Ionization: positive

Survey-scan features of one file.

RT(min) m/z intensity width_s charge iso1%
17.06 621.394 1.2e1 4 - -
17.07 546.496 3.8e1 7 - -
17.07 628.569 3.8e1 7 - -
17.07 619.590 3.6e1 7 - -
17.07 563.526 3.5e1 8 - -
17.07 647.626 3.4e1 9 - -
17.07 523.498 3.0e1 4 - -
17.07 526.419 2.5e1 7 - -
17.07 653.651 2.5e1 4 - -
17.07 498.500 2.2e1 5 - -
17.07 102.090 1.7e1 6 - -
17.07 493.444 1.7e1 4 - -
17.08 588.537 4.7e1 11 - -
17.08 385.284 4.0e1 6 - -
17.08 549.510 3.2e1 14 - -
17.08 663.647 3.2e1 8 - -
17.08 535.491 3.1e1 3 - -
17.08 531.458 3.0e1 4 - -
17.08 629.555 2.8e1 4 - -
17.08 692.693 2.8e1 4 - -
17.08 556.572 2.6e1 4 - -
17.08 265.963 2.0e1 8 - -
17.09 616.566 5.4e1 4 - -
17.09 686.636 4.7e1 5 - -
17.09 545.467 3.3e1 7 - -
17.09 684.631 3.3e1 7 - -
17.09 665.678 3.1e1 6 - -
17.09 571.496 3.1e1 4 - -
17.09 111.015 2.1e1 5 - -
17.09 513.519 1.7e1 5 - -
17.09 758.223 1.5e1 5 - -
17.09 170.089 1.3e1 2 - -
17.10 574.528 4.6e1 32 - -
17.10 672.638 3.9e1 8 - -
17.10 661.642 3.3e1 5 - -
17.10 507.454 2.4e1 6 - -
17.10 478.424 1.6e1 8 - -
17.11 595.590 4.9e1 24 - -
17.11 609.614 4.2e1 7 - -
17.11 371.281 3.3e1 7 - -
17.11 102.126 2.9e1 7 - -
17.11 659.583 2.7e1 4 - -
17.11 498.383 1.6e1 6 - -
17.11 491.423 1.5e1 5 - -
17.11 760.778 1.0e1 5 - -
17.12 652.666 4.8e1 6 - -
17.12 526.531 4.6e1 3 - -
17.12 537.509 3.1e1 14 - -
17.12 706.718 2.6e1 6 - -
17.12 705.686 1.8e1 2 - -
17.12 358.266 1.7e1 4 - -
17.12 520.477 3.9e1 14 - -
17.12 551.529 3.8e1 10 - -
17.12 586.522 3.5e1 7 - -
17.12 415.289 3.3e1 5 - -
17.12 519.459 2.8e1 5 - -
17.12 722.727 1.7e1 3 - -
17.13 638.642 5.3e1 4 - -
17.13 690.679 5.1e1 6 1 57
17.13 649.634 3.7e1 7 - -
17.13 567.555 3.7e1 11 - -
17.13 406.325 3.6e1 8 - -
17.13 496.464 3.5e1 6 - -
17.13 217.105 3.5e1 4 - -
17.13 508.480 3.1e1 5 - -
17.13 681.684 2.3e1 4 - -
17.14 609.602 4.9e1 11 - -
17.14 399.303 4.3e1 3 - -
17.14 678.696 3.7e1 5 - -
17.14 619.423 2.0e1 5 - -
17.15 563.521 4.2e1 3 - -
17.15 473.340 3.1e1 3 - -
17.15 498.502 2.1e1 4 - -
17.15 514.524 1.7e1 4 - -
17.15 661.482 1.4e1 5 - -
17.16 602.558 5.1e1 6 - -
17.16 635.621 4.7e1 6 - -
17.16 674.647 4.3e1 3 - -
17.16 560.506 3.6e1 11 - -
17.17 587.521 2.9e1 6 - -
17.17 734.519 2.0e1 5 - -
17.17 410.346 1.8e1 3 - -
17.17 665.465 5.2e1 3 - -
17.17 597.603 3.9e1 4 - -
17.17 599.513 2.5e1 3 - -
17.17 707.482 2.5e1 10 - -
17.17 551.387 8.8e0 5 - -
17.18 421.332 2.5e1 6 - -
17.18 621.427 2.5e1 8 - -
17.18 494.471 2.4e1 4 - -
17.18 845.632 2.4e1 4 - -
17.18 505.451 1.7e1 5 - -
17.18 715.666 9.3e0 3 - -
17.19 664.669 5.3e1 4 - -
17.19 487.370 4.3e1 5 - -
17.19 619.585 4.0e1 4 - -
17.19 743.483 3.9e1 8 - -
17.19 702.405 3.6e1 6 - -
17.19 605.568 3.5e1 4 - -
17.19 1347.870 3.4e1 3 1 88
